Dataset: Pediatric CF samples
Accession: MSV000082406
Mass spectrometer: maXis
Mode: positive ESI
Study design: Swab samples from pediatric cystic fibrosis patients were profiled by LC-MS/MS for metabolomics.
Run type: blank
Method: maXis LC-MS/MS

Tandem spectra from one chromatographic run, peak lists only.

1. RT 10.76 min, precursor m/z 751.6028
[751.606,1.00]  [310.278,0.10]  [309.280,0.09]  [311.289,0.04]  [747.660,0.04]  [749.603,0.04]  [465.338,0.03]  [749.538,0.03]  [748.523,0.03]  [133.081,0.02]  [312.295,0.02]  [227.203,0.02]  [299.347,0.02]  [748.555,0.02]

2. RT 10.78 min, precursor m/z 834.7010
[309.275,1.00]  [764.560,0.57]  [765.567,0.41]  [834.705,0.22]  [832.613,0.10]  [831.599,0.10]  [310.280,0.08]  [766.570,0.07]  [831.662,0.07]  [414.305,0.07]  [575.510,0.07]  [181.200,0.06]  [832.542,0.06]  [90.973,0.06]

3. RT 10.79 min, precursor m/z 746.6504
[309.276,1.00]  [310.281,0.20]  [262.251,0.15]  [744.842,0.14]  [263.253,0.06]  [746.652,0.06]  [311.289,0.05]

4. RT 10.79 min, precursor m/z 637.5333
[637.536,1.00]  [325.194,0.16]  [337.103,0.16]  [635.511,0.09]  [199.164,0.06]  [326.199,0.05]  [431.342,0.05]  [109.096,0.05]  [283.265,0.05]  [90.975,0.04]  [429.325,0.04]  [123.070,0.03]  [165.086,0.03]  [430.322,0.03]

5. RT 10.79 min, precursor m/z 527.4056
[243.131,1.00]  [527.405,0.38]  [525.411,0.22]  [525.357,0.15]  [153.091,0.10]  [95.044,0.08]  [451.418,0.08]  [111.117,0.07]  [393.327,0.07]  [251.167,0.06]  [211.201,0.06]  [267.157,0.06]  [242.121,0.06]  [255.058,0.06]

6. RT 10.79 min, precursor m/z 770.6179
[770.612,1.00]  [767.599,0.38]  [768.607,0.29]  [284.263,0.14]  [429.328,0.12]  [767.545,0.09]  [768.556,0.08]  [766.571,0.08]  [704.608,0.07]  [424.357,0.06]  [485.289,0.05]  [344.063,0.05]  [458.365,0.05]  [158.967,0.05]

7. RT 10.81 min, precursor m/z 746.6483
[309.276,1.00]  [310.279,0.21]  [744.834,0.12]  [262.251,0.07]  [746.655,0.07]  [447.281,0.05]  [621.408,0.05]

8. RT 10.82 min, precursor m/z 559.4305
[275.158,1.00]  [276.162,0.22]  [559.429,0.17]  [261.141,0.10]  [303.188,0.08]

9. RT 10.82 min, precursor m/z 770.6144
[770.618,1.00]  [767.600,0.57]  [768.595,0.21]  [768.640,0.15]  [283.258,0.14]  [337.102,0.08]  [429.334,0.07]  [286.272,0.07]  [768.523,0.07]  [285.266,0.06]  [744.845,0.06]  [475.312,0.05]  [191.152,0.05]  [284.268,0.05]

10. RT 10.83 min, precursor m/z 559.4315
[275.160,1.00]  [276.164,0.17]  [559.432,0.15]  [557.421,0.08]  [261.144,0.08]  [303.189,0.07]  [411.362,0.04]

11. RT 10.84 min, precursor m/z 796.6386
[796.634,1.00]  [227.196,0.90]  [505.338,0.57]  [233.169,0.27]  [260.234,0.26]  [291.223,0.26]  [679.466,0.24]  [792.666,0.23]  [173.110,0.23]  [157.117,0.22]  [737.497,0.22]  [793.641,0.22]  [630.466,0.20]  [365.134,0.20]

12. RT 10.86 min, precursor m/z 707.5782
[707.578,1.00]  [365.134,0.70]  [366.137,0.15]  [311.294,0.14]  [310.277,0.06]  [312.296,0.05]  [643.431,0.04]  [705.499,0.03]  [309.277,0.03]

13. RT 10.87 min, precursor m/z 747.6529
[309.276,1.00]  [745.179,0.18]  [310.279,0.18]  [745.508,0.16]  [744.837,0.08]  [745.845,0.08]  [747.652,0.05]  [311.295,0.05]  [263.253,0.05]

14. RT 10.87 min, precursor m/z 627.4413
[175.130,1.00]  [233.169,0.78]  [563.377,0.70]  [117.086,0.53]  [317.164,0.51]  [389.253,0.51]  [447.292,0.50]  [283.260,0.47]  [621.406,0.46]  [448.295,0.44]  [157.120,0.40]  [505.349,0.37]  [409.774,0.35]  [625.428,0.33]

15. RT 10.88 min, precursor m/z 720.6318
[283.261,1.00]  [284.265,0.17]  [720.629,0.07]  [307.264,0.06]

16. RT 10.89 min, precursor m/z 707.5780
[707.576,1.00]  [365.135,0.60]  [366.138,0.19]  [311.292,0.14]  [310.278,0.07]  [309.280,0.07]  [705.511,0.06]  [207.134,0.04]  [704.531,0.03]  [704.562,0.03]  [312.298,0.03]  [165.090,0.03]  [705.629,0.03]  [425.305,0.02]

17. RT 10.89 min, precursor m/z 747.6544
[309.277,1.00]  [310.279,0.21]  [745.507,0.16]  [745.175,0.16]  [311.292,0.11]  [744.843,0.07]  [133.083,0.04]  [262.251,0.04]

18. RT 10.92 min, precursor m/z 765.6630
[283.260,1.00]  [307.260,0.24]  [284.262,0.17]  [763.583,0.07]  [629.453,0.06]  [308.264,0.05]

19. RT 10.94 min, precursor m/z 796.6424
[227.198,1.00]  [796.635,0.89]  [337.103,0.53]  [483.379,0.28]  [117.086,0.15]  [175.130,0.13]  [447.290,0.13]  [228.201,0.13]  [793.600,0.10]  [737.499,0.10]  [794.602,0.09]  [505.324,0.09]  [525.344,0.09]  [338.104,0.08]

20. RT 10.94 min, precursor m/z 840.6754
[227.197,1.00]  [840.673,0.47]  [838.617,0.18]  [283.260,0.17]  [664.625,0.16]  [365.132,0.14]  [149.124,0.13]  [682.626,0.13]  [337.097,0.12]  [837.661,0.12]  [147.115,0.11]  [228.197,0.11]  [277.225,0.11]  [309.275,0.09]

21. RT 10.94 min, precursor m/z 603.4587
[319.186,1.00]  [603.453,0.16]  [365.131,0.14]  [320.189,0.14]  [321.190,0.08]  [317.173,0.08]  [183.096,0.07]  [366.139,0.06]  [261.116,0.06]  [601.456,0.06]  [397.388,0.05]  [444.362,0.05]  [289.099,0.04]  [96.088,0.04]

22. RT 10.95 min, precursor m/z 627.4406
[389.248,1.00]  [505.331,0.99]  [447.287,0.92]  [175.129,0.77]  [621.422,0.76]  [233.174,0.72]  [117.086,0.70]  [563.381,0.59]  [157.119,0.52]  [233.072,0.51]  [313.193,0.47]  [506.334,0.41]  [467.299,0.33]  [496.330,0.33]

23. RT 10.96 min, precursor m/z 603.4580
[319.186,1.00]  [603.457,0.27]  [320.186,0.15]  [283.266,0.13]  [601.475,0.10]  [365.131,0.09]  [601.447,0.08]  [317.173,0.07]  [366.145,0.07]  [337.100,0.06]  [227.200,0.04]

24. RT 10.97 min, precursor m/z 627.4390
[175.129,1.00]  [447.291,0.99]  [233.172,0.97]  [505.332,0.80]  [117.087,0.70]  [389.246,0.68]  [621.420,0.63]  [563.377,0.51]  [157.119,0.46]  [622.423,0.33]  [186.120,0.30]  [115.072,0.27]  [619.400,0.23]  [561.353,0.22]

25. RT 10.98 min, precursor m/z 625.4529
[505.333,1.00]  [117.086,0.94]  [447.289,0.91]  [233.172,0.77]  [175.129,0.68]  [157.117,0.60]  [621.413,0.59]  [563.371,0.53]  [389.252,0.52]  [291.216,0.33]  [371.248,0.29]  [623.500,0.28]  [157.099,0.28]  [623.452,0.27]

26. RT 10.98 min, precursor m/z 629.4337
[283.261,1.00]  [629.436,0.65]  [621.419,0.43]  [447.290,0.35]  [117.088,0.32]  [389.245,0.31]  [175.130,0.30]  [563.381,0.28]  [409.270,0.26]  [186.121,0.25]  [233.172,0.24]  [505.337,0.24]  [438.277,0.23]  [313.194,0.19]

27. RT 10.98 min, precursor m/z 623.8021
[175.128,1.00]  [447.288,0.86]  [233.171,0.80]  [117.086,0.78]  [505.333,0.68]  [291.212,0.57]  [621.419,0.55]  [157.118,0.45]  [389.248,0.43]  [115.070,0.41]  [563.383,0.40]  [186.121,0.30]  [438.290,0.21]  [448.297,0.20]

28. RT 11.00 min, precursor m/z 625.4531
[447.293,1.00]  [505.330,0.96]  [233.171,0.93]  [175.130,0.82]  [389.246,0.76]  [621.415,0.72]  [563.374,0.54]  [117.086,0.54]  [157.118,0.52]  [186.122,0.49]  [448.296,0.33]  [503.320,0.31]  [331.208,0.31]  [438.284,0.31]

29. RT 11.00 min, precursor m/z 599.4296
[443.349,1.00]  [319.183,0.69]  [151.108,0.29]  [444.351,0.28]  [365.136,0.17]  [599.428,0.14]  [261.191,0.14]  [485.356,0.13]  [217.120,0.12]  [486.368,0.10]  [411.359,0.10]  [159.075,0.09]  [161.138,0.08]  [225.154,0.07]

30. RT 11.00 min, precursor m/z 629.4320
[283.261,1.00]  [629.430,0.77]  [447.292,0.46]  [621.420,0.45]  [117.085,0.34]  [505.331,0.34]  [389.248,0.33]  [175.129,0.31]  [331.203,0.24]  [563.374,0.24]  [233.174,0.23]  [409.265,0.21]  [380.242,0.20]  [467.308,0.19]

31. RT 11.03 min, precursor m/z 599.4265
[319.185,1.00]  [443.350,0.61]  [444.353,0.20]  [365.136,0.19]  [343.222,0.18]  [315.156,0.15]  [599.429,0.13]  [317.171,0.10]  [261.185,0.10]  [243.168,0.10]  [597.457,0.09]  [329.208,0.09]  [301.184,0.08]  [125.091,0.08]

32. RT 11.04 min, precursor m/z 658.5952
[309.276,1.00]  [310.280,0.23]  [403.246,0.20]  [311.290,0.19]  [345.238,0.19]  [655.507,0.17]  [656.494,0.12]  [347.219,0.11]  [312.295,0.09]  [319.194,0.07]  [283.258,0.07]  [371.250,0.07]  [401.232,0.06]  [315.305,0.06]

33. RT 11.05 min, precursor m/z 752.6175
[227.196,1.00]  [752.609,0.57]  [228.200,0.19]  [311.292,0.06]  [310.280,0.06]  [283.257,0.05]

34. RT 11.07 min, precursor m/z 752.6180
[227.198,1.00]  [752.607,0.66]  [283.260,0.09]  [228.200,0.08]  [749.590,0.08]  [310.275,0.06]  [121.096,0.05]  [311.288,0.05]  [748.550,0.04]  [207.099,0.04]

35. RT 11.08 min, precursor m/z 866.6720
[866.671,1.00]  [297.276,0.13]  [864.641,0.12]  [283.263,0.09]  [365.139,0.08]  [863.658,0.08]  [864.696,0.07]  [226.949,0.07]  [863.722,0.07]  [553.448,0.07]  [767.571,0.06]  [467.339,0.06]  [109.092,0.06]  [329.277,0.06]

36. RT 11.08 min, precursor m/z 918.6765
[175.127,1.00]  [117.086,0.86]  [916.626,0.62]  [349.258,0.54]  [917.131,0.53]  [915.734,0.51]  [407.305,0.47]  [115.072,0.45]  [291.214,0.38]  [737.505,0.38]  [915.654,0.37]  [911.610,0.33]  [914.640,0.33]  [918.668,0.32]

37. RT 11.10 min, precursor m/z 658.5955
[309.276,1.00]  [310.282,0.22]  [345.238,0.18]  [311.292,0.17]  [225.073,0.15]  [403.247,0.15]  [655.516,0.11]  [655.493,0.10]  [656.507,0.08]  [319.187,0.07]  [375.210,0.06]  [320.186,0.06]  [207.062,0.06]  [373.230,0.05]

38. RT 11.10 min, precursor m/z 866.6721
[866.668,1.00]  [283.262,0.32]  [863.664,0.18]  [297.276,0.12]  [863.728,0.10]  [864.615,0.09]  [226.946,0.08]  [523.346,0.07]  [862.681,0.07]  [420.889,0.07]  [564.404,0.07]  [99.042,0.07]  [115.072,0.06]  [739.571,0.06]

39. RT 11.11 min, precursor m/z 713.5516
[713.550,1.00]  [711.542,0.23]  [710.599,0.19]  [709.593,0.16]  [645.444,0.15]  [323.257,0.14]  [710.566,0.12]  [227.200,0.11]  [105.067,0.10]  [307.265,0.09]  [207.128,0.07]  [175.134,0.07]  [283.259,0.06]  [646.452,0.06]

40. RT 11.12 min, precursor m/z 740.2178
[175.129,1.00]  [233.171,0.97]  [117.087,0.75]  [679.455,0.56]  [563.372,0.53]  [186.118,0.41]  [447.291,0.36]  [291.214,0.33]  [621.413,0.33]  [505.331,0.33]  [737.517,0.30]  [157.119,0.28]  [389.246,0.28]  [197.113,0.26]

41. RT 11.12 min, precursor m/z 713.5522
[713.553,1.00]  [323.255,0.13]  [709.586,0.10]  [710.585,0.09]  [123.038,0.09]  [227.196,0.09]  [645.438,0.07]  [228.196,0.07]  [711.588,0.07]  [711.514,0.07]  [133.081,0.06]  [614.865,0.05]  [175.141,0.04]  [303.175,0.04]

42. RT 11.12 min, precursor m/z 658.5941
[309.276,1.00]  [225.074,0.21]  [310.280,0.19]  [311.288,0.14]  [403.243,0.09]  [655.490,0.06]  [345.242,0.06]  [656.482,0.06]  [226.075,0.05]  [312.298,0.05]  [319.185,0.05]  [225.108,0.04]  [655.442,0.04]

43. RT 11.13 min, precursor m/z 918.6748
[916.625,1.00]  [233.171,0.81]  [291.214,0.63]  [175.130,0.53]  [117.087,0.51]  [917.125,0.40]  [465.337,0.37]  [916.719,0.32]  [748.566,0.30]  [915.736,0.27]  [918.664,0.27]  [264.174,0.25]  [541.397,0.24]  [505.334,0.24]

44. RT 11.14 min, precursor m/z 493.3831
[493.382,1.00]  [381.259,0.75]  [269.135,0.20]  [382.262,0.16]  [383.266,0.09]  [270.132,0.05]  [119.079,0.04]  [393.257,0.04]  [213.073,0.03]  [234.184,0.03]  [281.185,0.03]  [203.148,0.03]

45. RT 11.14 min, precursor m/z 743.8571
[309.276,1.00]  [233.171,0.43]  [175.130,0.37]  [741.545,0.28]  [389.260,0.28]  [117.086,0.22]  [505.337,0.22]  [679.462,0.21]  [157.118,0.20]  [737.503,0.19]  [186.121,0.19]  [563.369,0.18]  [215.141,0.17]  [291.208,0.17]

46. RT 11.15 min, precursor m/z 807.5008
[493.384,1.00]  [337.103,0.31]  [494.389,0.30]  [338.105,0.11]  [495.382,0.05]  [381.260,0.04]

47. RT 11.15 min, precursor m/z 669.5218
[669.524,1.00]  [365.132,0.30]  [667.546,0.22]  [666.570,0.19]  [385.232,0.17]  [323.254,0.16]  [387.242,0.15]  [665.565,0.13]  [228.200,0.12]  [325.192,0.10]  [227.200,0.09]  [366.134,0.09]  [667.465,0.08]  [311.294,0.07]

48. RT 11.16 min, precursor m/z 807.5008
[493.385,1.00]  [337.104,0.31]  [494.388,0.27]  [338.106,0.06]

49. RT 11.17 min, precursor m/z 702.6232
[309.275,1.00]  [310.280,0.27]  [311.293,0.11]  [365.134,0.04]

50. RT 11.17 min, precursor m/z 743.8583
[309.278,1.00]  [117.086,0.43]  [175.130,0.43]  [741.552,0.40]  [233.174,0.33]  [621.418,0.24]  [447.298,0.24]  [661.445,0.23]  [389.253,0.22]  [563.375,0.22]  [505.333,0.22]  [737.497,0.21]  [380.245,0.21]  [291.212,0.20]

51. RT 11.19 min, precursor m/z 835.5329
[493.385,1.00]  [365.135,0.73]  [494.389,0.27]  [366.137,0.13]  [495.394,0.06]  [309.276,0.05]

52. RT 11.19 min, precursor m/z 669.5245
[669.527,1.00]  [325.197,0.20]  [666.569,0.17]  [667.480,0.11]  [365.135,0.11]  [343.218,0.09]  [383.219,0.08]  [227.204,0.07]  [323.253,0.07]  [387.248,0.07]  [667.537,0.07]  [135.113,0.06]  [411.243,0.05]  [317.219,0.05]

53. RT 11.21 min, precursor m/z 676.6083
[283.260,1.00]  [365.134,0.49]  [337.103,0.18]  [284.264,0.18]  [307.260,0.08]  [366.137,0.07]

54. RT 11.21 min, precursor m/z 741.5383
[233.173,1.00]  [739.590,0.99]  [175.129,0.95]  [117.087,0.86]  [741.534,0.71]  [244.163,0.57]  [505.335,0.54]  [563.374,0.51]  [186.125,0.50]  [157.119,0.42]  [621.416,0.40]  [679.461,0.32]  [467.309,0.31]  [309.280,0.30]

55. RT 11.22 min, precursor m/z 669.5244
[669.526,1.00]  [666.576,0.13]  [325.197,0.13]  [387.251,0.11]  [323.254,0.10]  [667.551,0.09]  [365.137,0.08]  [366.136,0.08]  [599.465,0.07]  [667.487,0.06]  [105.067,0.06]  [385.233,0.04]  [343.219,0.04]  [415.265,0.04]

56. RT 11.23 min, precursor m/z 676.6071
[283.260,1.00]  [365.135,0.54]  [337.103,0.22]  [284.263,0.15]  [366.137,0.07]  [307.260,0.07]

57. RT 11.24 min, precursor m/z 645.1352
[643.484,1.00]  [175.129,0.67]  [505.338,0.45]  [389.250,0.44]  [157.119,0.38]  [117.088,0.32]  [447.293,0.27]  [233.170,0.26]  [331.206,0.25]  [445.275,0.24]  [643.539,0.23]  [186.120,0.22]  [563.370,0.22]  [561.353,0.19]

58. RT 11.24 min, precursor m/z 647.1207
[337.102,1.00]  [233.171,0.17]  [644.497,0.15]  [175.129,0.15]  [447.289,0.13]  [117.089,0.11]  [389.254,0.11]  [621.418,0.11]  [645.499,0.10]  [505.331,0.09]  [409.260,0.09]  [197.112,0.09]  [563.379,0.09]  [186.122,0.07]

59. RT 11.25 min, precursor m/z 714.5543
[714.557,1.00]  [323.255,0.24]  [403.247,0.15]  [401.227,0.13]  [227.199,0.13]  [228.203,0.12]  [307.258,0.10]  [443.346,0.10]  [711.575,0.09]  [283.261,0.08]  [165.089,0.08]  [309.283,0.08]  [712.603,0.07]  [147.115,0.06]

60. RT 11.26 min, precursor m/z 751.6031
[751.602,1.00]  [227.197,0.85]  [310.279,0.12]  [309.275,0.12]  [320.144,0.08]  [228.199,0.07]  [748.589,0.06]  [311.285,0.05]  [749.575,0.05]  [133.082,0.04]  [385.281,0.04]
